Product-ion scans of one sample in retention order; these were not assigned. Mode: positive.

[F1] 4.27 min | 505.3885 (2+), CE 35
[173.463, 100]
[133.085, 86]
[173.454, 46]
[362.222, 37]
[177.112, 28]
[221.137, 26]
[199.125, 25]
[552.605, 21]
[496.876, 20]
[607.544, 19]
[355.792, 19]
[302.987, 19]
[678.144, 19]
[490.345, 18]
[262.082, 18]
[153.641, 17]
[216.125, 16]
[170.020, 16]
[242.212, 16]
[306.679, 16]
[137.656, 15]
[202.133, 15]
[168.092, 15]
[133.841, 15]
[181.911, 13]
[115.718, 12]
[127.438, 12]
[121.845, 11]
[115.448, 11]
[106.655, 10]
[119.069, 10]
[102.014, 9]

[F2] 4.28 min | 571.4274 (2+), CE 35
[133.085, 100]
[173.458, 46]
[177.111, 41]
[221.138, 29]
[595.493, 28]
[367.584, 28]
[612.920, 27]
[362.587, 25]
[177.614, 25]
[594.949, 25]
[218.341, 24]
[535.873, 23]
[236.424, 22]
[173.465, 22]
[277.199, 22]
[298.779, 21]
[182.743, 20]
[179.316, 20]
[170.428, 20]
[196.697, 20]
[170.070, 19]
[128.424, 17]
[129.165, 17]
[138.545, 17]
[113.001, 16]

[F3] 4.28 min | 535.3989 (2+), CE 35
[133.086, 100]
[173.460, 95]
[147.360, 74]
[147.351, 64]
[518.877, 56]
[147.369, 53]
[147.342, 53]
[562.810, 49]
[335.726, 49]
[177.112, 44]
[157.598, 39]
[154.038, 38]
[129.893, 37]
[184.037, 36]
[134.550, 34]
[132.186, 34]
[147.378, 32]
[147.387, 32]
[124.066, 32]
[137.508, 31]
[120.714, 30]

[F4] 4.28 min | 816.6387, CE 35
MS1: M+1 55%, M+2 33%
[800.626, 100]
[509.401, 89]
[322.939, 80]
[89.059, 79]
[618.265, 78]
[220.967, 74]
[182.840, 68]
[121.978, 47]
[101.051, 42]

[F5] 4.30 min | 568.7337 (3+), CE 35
[551.451, 100]
[177.112, 76]
[147.353, 66]
[147.363, 64]
[173.458, 60]
[221.138, 54]
[1188.599, 48]
[147.345, 45]
[1618.908, 41]
[147.372, 41]
[297.897, 40]
[605.598, 39]
[147.335, 37]
[1076.178, 37]
[1171.470, 36]
[235.538, 35]
[700.039, 35]
[147.327, 35]
[202.002, 34]
[147.380, 34]
[165.046, 33]
[687.434, 32]
[174.219, 32]
[147.397, 29]
[237.623, 29]

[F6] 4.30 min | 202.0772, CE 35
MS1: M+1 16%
[202.077, 100]
[59.060, 5]
[86.096, 4]
[118.114, 3]
[74.991, 3]

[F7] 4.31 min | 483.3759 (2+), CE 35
[133.085, 100]
[173.460, 96]
[308.002, 56]
[930.591, 56]
[283.175, 50]
[740.045, 48]
[224.608, 47]
[502.564, 46]
[245.061, 45]
[332.154, 45]
[104.933, 40]
[168.968, 40]
[203.439, 39]
[144.272, 39]
[213.727, 38]
[195.542, 36]
[158.161, 34]
[101.788, 33]
[158.688, 33]
[148.974, 32]
[109.605, 28]
[106.600, 25]
[106.694, 24]

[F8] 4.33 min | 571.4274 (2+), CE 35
[173.459, 100]
[133.085, 76]
[177.112, 54]
[221.138, 40]
[784.945, 35]
[730.572, 29]
[225.756, 28]
[617.373, 27]
[326.593, 26]
[159.221, 23]
[162.000, 23]
[159.229, 23]
[137.444, 20]
[117.213, 17]
[108.968, 15]

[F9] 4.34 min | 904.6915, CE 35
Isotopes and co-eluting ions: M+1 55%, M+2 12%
[637.510, 100]
[711.147, 90]
[613.301, 89]
[316.308, 84]
[651.029, 80]
[324.811, 75]
[224.750, 75]
[133.086, 73]
[114.077, 59]
[117.844, 52]

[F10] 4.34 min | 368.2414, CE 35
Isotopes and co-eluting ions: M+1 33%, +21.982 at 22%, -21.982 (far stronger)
[368.241, 100]
[167.182, 24]
[350.230, 24]
[314.881, 22]
[300.369, 20]
[312.354, 19]
[78.911, 19]
[143.046, 19]
[121.953, 19]
[175.921, 18]

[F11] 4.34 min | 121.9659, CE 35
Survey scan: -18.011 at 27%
[94.065, 100]
[80.049, 100]
[50.896, 79]

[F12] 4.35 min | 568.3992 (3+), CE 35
[173.456, 100]
[551.449, 74]
[173.466, 52]
[498.248, 42]
[1145.218, 37]
[434.974, 36]
[177.111, 34]
[504.718, 34]
[1483.003, 33]
[399.104, 30]
[525.434, 30]
[754.396, 29]
[221.138, 28]
[348.408, 28]
[221.191, 28]
[472.735, 28]
[337.019, 27]
[146.016, 21]
[144.964, 20]
[142.775, 20]

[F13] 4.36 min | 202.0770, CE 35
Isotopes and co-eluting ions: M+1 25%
[202.077, 100]
[173.459, 34]
[80.525, 4]
[136.351, 3]
[54.394, 3]
[60.652, 3]
[169.592, 3]
[141.070, 3]
[127.200, 3]

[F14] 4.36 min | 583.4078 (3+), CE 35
[173.457, 100]
[538.536, 12]
[590.840, 11]
[337.667, 10]
[398.193, 9]
[277.080, 9]
[165.659, 9]
[293.346, 9]
[332.027, 9]
[174.679, 9]
[142.266, 8]
[184.701, 8]
[144.070, 7]

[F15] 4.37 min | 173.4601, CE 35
[62.942, 100]
[57.986, 95]
[82.992, 94]
[146.899, 93]
[65.940, 89]

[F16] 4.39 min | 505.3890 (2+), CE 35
[173.460, 100]
[133.085, 66]
[177.111, 18]
[221.138, 16]
[547.330, 12]
[596.358, 11]
[231.137, 11]
[609.383, 10]
[290.121, 10]
[194.120, 10]
[408.933, 10]
[327.142, 10]
[203.129, 9]
[195.768, 9]
[199.125, 8]
[152.810, 8]
[200.019, 8]
[134.088, 7]
[114.597, 6]
[99.769, 5]

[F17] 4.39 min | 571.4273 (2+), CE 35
[133.085, 100]
[173.457, 55]
[177.111, 54]
[221.138, 41]
[1142.574, 21]
[221.638, 21]
[357.694, 20]
[310.720, 19]
[339.568, 18]
[222.809, 18]
[174.002, 15]
[144.609, 14]
[128.179, 14]
[123.460, 13]
[113.060, 12]

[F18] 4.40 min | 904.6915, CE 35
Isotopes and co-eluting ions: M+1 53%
[852.292, 100]
[177.111, 79]
[585.507, 77]
[310.248, 75]
[452.051, 74]
[223.940, 64]
[222.970, 62]
[170.818, 62]
[134.967, 58]
[96.037, 36]

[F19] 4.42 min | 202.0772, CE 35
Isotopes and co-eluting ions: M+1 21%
[202.077, 100]
[123.083, 4]
[102.091, 3]
[69.954, 3]
[60.986, 3]

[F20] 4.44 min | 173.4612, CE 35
[169.826, 100]
[159.972, 99]
[55.081, 94]

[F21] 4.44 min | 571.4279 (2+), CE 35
[133.085, 100]
[173.462, 87]
[177.112, 56]
[563.416, 30]
[221.138, 27]
[754.341, 20]
[806.490, 20]
[225.163, 20]
[258.629, 20]
[452.652, 19]
[225.351, 18]
[256.245, 18]
[178.829, 18]
[120.669, 15]
[135.480, 15]
[153.743, 14]
[124.533, 14]
[149.533, 13]
[126.061, 13]
[107.102, 12]
[112.620, 12]

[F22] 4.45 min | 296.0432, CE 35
[198.000, 100]
[221.016, 15]
[267.004, 10]
[175.987, 7]
[70.072, 7]
[156.851, 7]
[87.057, 6]

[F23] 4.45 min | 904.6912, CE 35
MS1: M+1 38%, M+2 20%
[888.665, 100]
[133.085, 89]
[875.639, 75]
[476.369, 70]
[402.858, 69]
[311.722, 60]
[160.202, 58]

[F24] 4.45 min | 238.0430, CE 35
[198.000, 100]
[138.992, 88]
[238.043, 78]
[70.065, 43]
[79.955, 40]
[121.922, 33]
[82.917, 32]
[187.944, 28]

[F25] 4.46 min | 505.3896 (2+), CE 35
[173.458, 100]
[133.085, 64]
[177.111, 41]
[362.221, 25]
[199.125, 24]
[853.497, 16]
[547.334, 16]
[321.352, 15]
[591.351, 13]
[499.349, 13]
[197.749, 13]
[221.138, 12]
[224.604, 11]
[436.830, 11]
[143.402, 8]
[123.280, 7]

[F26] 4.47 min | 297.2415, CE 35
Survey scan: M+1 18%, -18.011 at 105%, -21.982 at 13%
[70.065, 100]
[242.240, 85]
[81.070, 80]
[161.206, 79]
[277.258, 71]
[106.919, 70]
[136.915, 67]

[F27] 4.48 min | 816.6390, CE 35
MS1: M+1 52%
[89.059, 100]
[800.620, 89]
[195.824, 83]
[127.156, 77]
[323.651, 69]
[248.951, 67]
[144.911, 57]

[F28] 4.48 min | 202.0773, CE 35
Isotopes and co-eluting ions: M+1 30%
[202.077, 100]
[124.885, 4]
[126.953, 3]
[115.151, 3]
[63.912, 3]

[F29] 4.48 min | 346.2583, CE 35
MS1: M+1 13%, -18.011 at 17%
[60.044, 100]
[93.036, 58]
[304.229, 54]
[346.258, 37]
[75.026, 24]
[116.052, 21]
[117.073, 18]
[252.054, 13]
[298.199, 12]
[253.934, 11]
[226.909, 11]
[244.933, 11]

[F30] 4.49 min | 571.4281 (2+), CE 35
[173.457, 100]
[133.085, 69]
[177.111, 25]
[428.763, 16]
[428.263, 12]
[563.417, 12]
[635.386, 12]
[512.846, 11]
[199.626, 11]
[912.758, 11]
[393.561, 11]
[802.085, 10]
[221.139, 10]
[263.571, 10]
[693.336, 10]
[207.384, 9]
[905.695, 9]
[179.374, 9]
[125.373, 8]
[152.945, 8]
[132.122, 7]
[120.964, 7]

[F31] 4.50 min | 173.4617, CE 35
[173.462, 100]
[136.431, 52]
[117.189, 45]
[62.643, 45]
[61.602, 43]
[57.978, 42]
[50.116, 41]
[132.081, 40]
[68.863, 39]

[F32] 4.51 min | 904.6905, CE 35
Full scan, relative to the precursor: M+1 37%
[888.667, 100]
[133.085, 53]
[492.063, 52]
[449.154, 50]
[790.578, 49]
[460.188, 47]
[720.305, 46]
[848.704, 46]
[504.509, 44]
[154.056, 44]
[388.720, 43]
[183.120, 38]
[135.015, 33]
[108.904, 24]
[110.016, 24]
[101.984, 24]

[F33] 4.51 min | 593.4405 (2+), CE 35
[133.085, 100]
[147.360, 93]
[147.352, 86]
[147.370, 85]
[147.343, 83]
[173.462, 81]
[312.959, 72]
[417.674, 64]
[177.112, 62]
[221.137, 57]
[577.521, 57]
[625.828, 57]
[333.193, 56]
[564.392, 55]
[933.736, 55]
[173.455, 52]
[147.379, 49]
[191.927, 49]
[397.175, 48]
[147.266, 45]
[191.852, 44]
[147.334, 44]
[170.783, 44]
[132.309, 42]
[156.714, 39]
[147.259, 36]
[115.257, 35]
[114.114, 32]
[111.449, 31]

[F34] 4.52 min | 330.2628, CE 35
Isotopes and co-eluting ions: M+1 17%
[98.984, 100]
[330.265, 50]
[171.101, 42]
[294.086, 42]
[101.028, 41]
[99.080, 36]

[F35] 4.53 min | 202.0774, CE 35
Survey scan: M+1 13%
[202.077, 100]
[148.813, 4]
[93.997, 4]
[84.966, 4]
[193.186, 3]

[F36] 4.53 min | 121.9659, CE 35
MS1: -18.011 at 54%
[94.065, 100]
[57.892, 49]
[100.080, 49]
[78.981, 43]
[56.079, 40]

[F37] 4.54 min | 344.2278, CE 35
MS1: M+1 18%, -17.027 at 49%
[304.230, 100]
[93.036, 89]
[60.044, 71]
[75.026, 41]
[117.073, 30]
[72.983, 20]
[66.944, 17]
[107.112, 17]
[80.926, 17]

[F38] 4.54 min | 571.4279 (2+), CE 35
[173.464, 100]
[133.085, 82]
[173.454, 51]
[177.111, 31]
[221.138, 21]
[563.412, 20]
[437.590, 19]
[489.812, 18]
[296.375, 18]
[700.457, 17]
[426.849, 17]
[339.197, 16]
[134.089, 16]
[401.260, 16]
[204.853, 15]
[272.623, 15]
[267.113, 15]
[160.530, 14]
[323.473, 14]
[342.207, 14]
[220.957, 14]
[143.584, 14]
[176.871, 13]
[185.990, 12]
[133.675, 12]
[126.005, 11]
[117.091, 10]

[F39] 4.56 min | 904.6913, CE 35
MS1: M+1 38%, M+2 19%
[700.314, 100]
[299.741, 98]
[464.710, 91]
[335.725, 91]
[535.818, 90]
[374.132, 79]
[174.160, 71]
[122.141, 68]
[127.040, 61]

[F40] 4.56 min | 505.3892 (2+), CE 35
[147.354, 100]
[133.085, 87]
[173.460, 82]
[147.363, 66]
[147.346, 58]
[617.581, 58]
[147.337, 56]
[362.724, 56]
[604.956, 52]
[254.706, 49]
[199.626, 48]
[147.373, 48]
[340.963, 47]
[193.033, 44]
[147.381, 44]
[121.319, 44]
[122.433, 38]
[113.267, 38]
[127.714, 34]
[103.756, 29]

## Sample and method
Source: Homo sapiens
Acquired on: Obitrap ID-X Tribrid
Run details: method: HILIC, positive ESI, metabolomics; clinical group: deceased body donor; decomposition stage: Skeletonised; material: tibial bone; time: 872 days post-mortem
Data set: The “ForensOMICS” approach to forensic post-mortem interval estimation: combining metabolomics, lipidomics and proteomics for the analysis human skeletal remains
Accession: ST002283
